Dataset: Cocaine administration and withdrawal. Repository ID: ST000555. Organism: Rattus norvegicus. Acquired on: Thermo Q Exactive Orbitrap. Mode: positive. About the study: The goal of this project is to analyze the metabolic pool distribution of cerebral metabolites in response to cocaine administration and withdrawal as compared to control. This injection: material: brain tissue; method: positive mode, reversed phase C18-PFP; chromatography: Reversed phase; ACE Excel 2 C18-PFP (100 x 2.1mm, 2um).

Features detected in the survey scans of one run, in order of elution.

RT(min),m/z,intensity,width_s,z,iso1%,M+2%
1.25,846.7,3.2e4,3,-,-,-
1.26,918.4,1.3e5,4,1,53,-
1.26,819.5,1.2e5,2,-,-,-
1.26,837.8,1.1e5,3,-,-,-
1.26,341.9,1.1e5,3,1,22,15
1.26,325.0,7.6e4,3,1,16,-
1.26,981.9,5.9e4,3,-,-,-
1.26,810.8,4.5e4,4,-,-,-
1.27,901.0,1.3e5,2,1,41,-
1.27,918.2,1.2e5,2,1,59,10
1.27,901.6,1.0e5,2,-,-,-
1.27,991.4,8.2e4,3,1,19,20
1.27,990.4,7.0e4,3,-,-,-
1.27,896.6,5.0e4,3,1,19,-
1.27,999.1,4.7e4,3,-,-,-
1.27,999.7,4.4e4,3,-,-,-
1.27,900.4,4.3e4,3,-,-,-
1.27,983.4,4.1e4,2,1,21,-
1.27,158.3,3.7e4,2,-,-,-
1.27,317.3,9.3e4,3,-,-,-
1.27,904.4,8.0e4,2,-,-,-
1.27,972.7,7.6e4,2,1,48,-
1.27,977.7,7.4e4,3,-,-,-
1.27,360.1,6.8e4,2,-,-,-
1.27,972.0,5.9e4,2,-,-,-
1.27,976.8,5.7e4,2,-,-,-
1.28,476.7,6.4e4,2,-,-,-
1.28,985.2,5.5e4,2,-,-,-
1.28,304.2,4.5e4,2,-,-,-
1.29,139.1,1.2e5,4,-,-,-
1.29,625.7,6.7e4,2,-,-,-
1.29,478.2,5.7e4,2,1,27,-
1.29,177.2,5.1e4,2,-,-,-
1.30,269.2,1.1e5,2,-,-,-
1.30,330.8,4.5e4,2,-,-,-
1.30,223.1,1.5e5,2,-,-,-
1.30,387.1,1.4e5,2,1,29,9
1.30,376.1,1.0e5,2,1,20,-
1.30,253.1,9.9e4,2,-,-,-
1.30,146.3,8.6e4,5,-,-,-
1.30,369.0,4.3e4,2,-,-,-
1.30,172.2,3.7e4,2,-,-,-
1.31,96.3,7.2e4,2,-,-,-
1.31,240.4,6.8e4,3,-,-,-
1.31,352.9,6.5e4,2,-,-,-
1.31,161.3,4.7e4,5,-,-,-
1.31,298.0,4.7e4,2,-,-,-
1.32,289.4,5.9e4,3,-,-,-
1.32,213.1,3.9e4,9,-,-,-
1.32,159.2,3.2e4,19,-,-,-
1.32,193.2,6.2e4,3,-,-,-
1.32,194.2,3.5e4,6,-,-,-
1.33,190.1,1.5e5,2,-,-,-
1.33,261.9,9.3e4,2,-,-,-
1.33,157.2,4.5e4,3,-,-,-
1.34,488.0,1.5e5,2,-,-,-
1.34,592.7,1.4e5,2,1,28,14
1.34,348.9,8.7e4,3,-,-,-
1.34,749.4,5.4e4,2,1,22,-
1.34,189.2,3.6e4,4,-,-,-
1.34,385.1,3.3e4,2,1,37,-
1.34,330.0,1.1e5,2,-,-,-
1.34,607.1,6.2e4,2,-,-,-
1.34,607.8,5.8e4,2,1,56,-
1.34,261.3,5.8e4,2,-,-,-
1.34,113.2,5.3e4,3,-,-,-
1.34,140.2,3.2e4,3,-,-,-
1.35,364.1,7.7e4,5,-,-,-
1.35,548.8,5.7e4,3,1,20,19
1.35,425.8,3.8e4,2,-,-,-
1.36,326.1,1.3e5,2,1,21,-
1.36,269.2,8.0e4,2,-,-,-
1.36,206.2,6.6e4,2,-,-,-
1.36,201.2,6.1e4,9,-,-,-
1.36,205.2,5.4e4,3,-,-,-
1.36,203.2,4.3e4,2,-,-,-
1.37,278.1,8.3e4,2,-,-,-
1.37,361.1,1.5e5,2,1,22,16
1.38,255.4,7.6e4,2,-,-,-
1.38,221.1,5.3e4,2,-,-,-
1.38,510.1,4.8e4,2,1,28,-
1.38,256.2,3.7e4,2,-,-,-
1.38,174.2,1.5e5,1,-,-,-
1.38,232.2,3.8e4,2,-,-,-
1.39,136.1,1.5e5,2,-,-,-
1.39,383.1,9.9e4,2,1,27,-
1.39,151.0,8.7e4,2,-,-,-
1.39,180.2,7.8e4,11,-,-,-
1.40,245.2,1.5e5,2,-,-,-
1.40,331.0,1.2e5,2,-,-,-
1.40,218.1,6.2e4,2,-,-,-
1.40,189.1,3.9e4,2,-,-,-
1.40,311.1,6.9e4,2,-,-,-
1.40,246.2,6.4e4,2,-,-,-
1.40,103.2,5.4e4,19,-,-,-
1.40,357.1,3.8e4,2,1,30,-
1.41,364.8,8.5e4,2,-,-,-
1.41,485.9,3.9e4,2,-,-,-
1.42,288.3,3.5e4,3,-,-,-
1.42,230.2,3.4e4,2,-,-,-
1.42,259.2,9.7e4,2,-,-,-
1.42,690.8,3.2e4,3,1,41,-
1.43,208.1,4.8e4,2,-,-,-
1.43,305.9,3.5e4,4,-,-,-
1.44,175.2,1.4e5,2,-,-,-
1.44,117.2,4.9e4,4,-,-,-
1.44,176.2,4.8e4,2,-,-,-
1.44,89.3,3.7e4,18,-,-,-
1.44,210.0,3.2e4,4,-,-,-
1.44,317.1,4.2e4,2,-,-,-
1.44,219.2,3.9e4,2,-,-,-
1.44,304.2,3.2e4,4,-,-,-
1.45,275.3,5.4e4,4,-,-,-
1.45,424.0,5.3e4,2,1,22,-
1.45,423.6,3.8e4,3,1,31,-
1.45,248.2,3.6e4,5,-,-,-
1.46,700.0,7.6e4,2,-,-,-
1.46,191.2,4.9e4,2,-,-,-
1.46,312.4,4.9e4,2,-,-,-
1.46,577.6,4.1e4,3,1,59,-
1.46,285.3,3.2e4,2,-,-,-
1.47,192.0,1.3e5,2,-,-,-
1.47,406.5,9.9e4,2,1,16,-
1.47,248.9,7.6e4,2,-,-,-
1.47,407.4,3.6e4,4,-,-,-
1.47,389.9,6.0e4,2,-,-,-
1.47,237.1,4.2e4,2,-,-,-
1.48,105.2,7.5e4,3,-,-,-
1.48,350.8,7.1e4,1,1,38,-
1.48,245.1,4.4e4,3,-,-,-
1.48,391.0,3.9e4,3,-,-,-
1.49,220.1,1.1e5,2,-,-,-
1.49,288.3,6.6e4,2,1,33,-
1.49,152.3,5.2e4,2,-,-,-
1.50,551.1,1.5e5,1,-,-,-
1.50,328.9,7.6e4,2,-,-,-
1.50,566.8,6.3e4,1,-,-,-
1.50,186.1,4.0e4,2,-,-,-
1.50,698.9,3.2e4,3,-,-,-
1.51,138.2,1.0e5,2,-,-,-
1.51,176.2,6.9e4,2,-,-,-
1.51,431.4,4.5e4,4,1,29,-
1.51,215.2,4.5e4,2,-,-,-
1.51,697.7,4.1e4,1,-,-,-
1.51,669.6,3.3e4,2,-,-,-
1.52,533.1,4.0e4,2,-,-,-
1.52,508.8,3.3e4,2,-,-,-
1.53,191.8,1.4e5,3,-,-,-
1.53,322.8,1.0e5,2,-,-,-
1.53,249.0,6.7e4,3,-,-,-
1.53,299.9,3.9e4,3,-,-,-
1.53,375.1,7.5e4,2,1,15,-
1.53,494.9,5.1e4,2,1,37,-
1.53,248.3,4.7e4,3,-,-,-
1.53,275.3,3.9e4,2,-,-,-
1.54,257.2,1.0e5,2,1,18,-
1.54,96.3,1.0e5,3,-,-,-
1.54,380.0,9.8e4,2,-,-,-
1.54,493.8,6.4e4,2,-,-,-
1.54,510.1,6.2e4,2,1,25,16
1.54,438.2,5.5e4,3,1,21,-
1.54,479.7,5.3e4,2,-,-,-
1.54,318.8,3.8e4,2,-,-,-
1.55,387.9,4.7e4,2,1,33,-
1.55,255.4,4.6e4,2,-,-,-
1.55,397.2,4.4e4,2,-,-,-
1.55,585.9,3.9e4,2,-,-,-
1.55,353.8,3.3e4,2,-,-,-
1.55,277.0,3.6e4,2,-,-,-
1.56,146.2,6.9e4,19,-,-,-
1.56,223.2,3.9e4,12,-,-,-
1.57,405.5,7.6e4,2,1,20,-
1.57,540.2,4.7e4,1,-,-,-
1.57,124.2,4.5e4,20,-,-,-
1.57,203.1,3.4e4,3,-,-,-
1.57,467.4,3.2e4,3,-,-,-
1.57,140.2,4.5e4,2,-,-,-
1.57,302.9,3.9e4,2,-,-,-
1.57,117.3,3.9e4,3,-,-,-
1.57,236.2,3.5e4,2,-,-,-
1.58,318.2,3.5e4,2,-,-,-
1.59,178.1,1.1e5,2,-,-,-
1.59,264.2,8.1e4,2,-,-,-
1.59,271.1,7.5e4,2,1,24,-
1.59,310.2,7.2e4,5,-,-,-
1.59,237.1,5.4e4,2,-,-,-
1.59,404.2,4.2e4,2,-,-,-
1.59,261.2,3.6e4,10,-,-,-
1.59,504.8,3.2e4,2,-,-,-
1.60,485.5,4.5e4,2,-,-,-
1.60,456.1,4.2e4,6,-,-,-
1.60,211.3,3.8e4,3,-,-,-
1.60,586.7,7.9e4,2,1,13,-
1.60,504.4,7.9e4,2,1,24,12
1.60,243.3,6.4e4,2,-,-,-
1.60,190.2,3.5e4,3,-,-,-
1.61,189.2,3.8e4,2,-,-,-
1.61,226.2,3.8e4,2,-,-,-
1.61,473.0,3.5e4,3,1,29,-
1.62,169.1,1.2e5,16,-,-,-
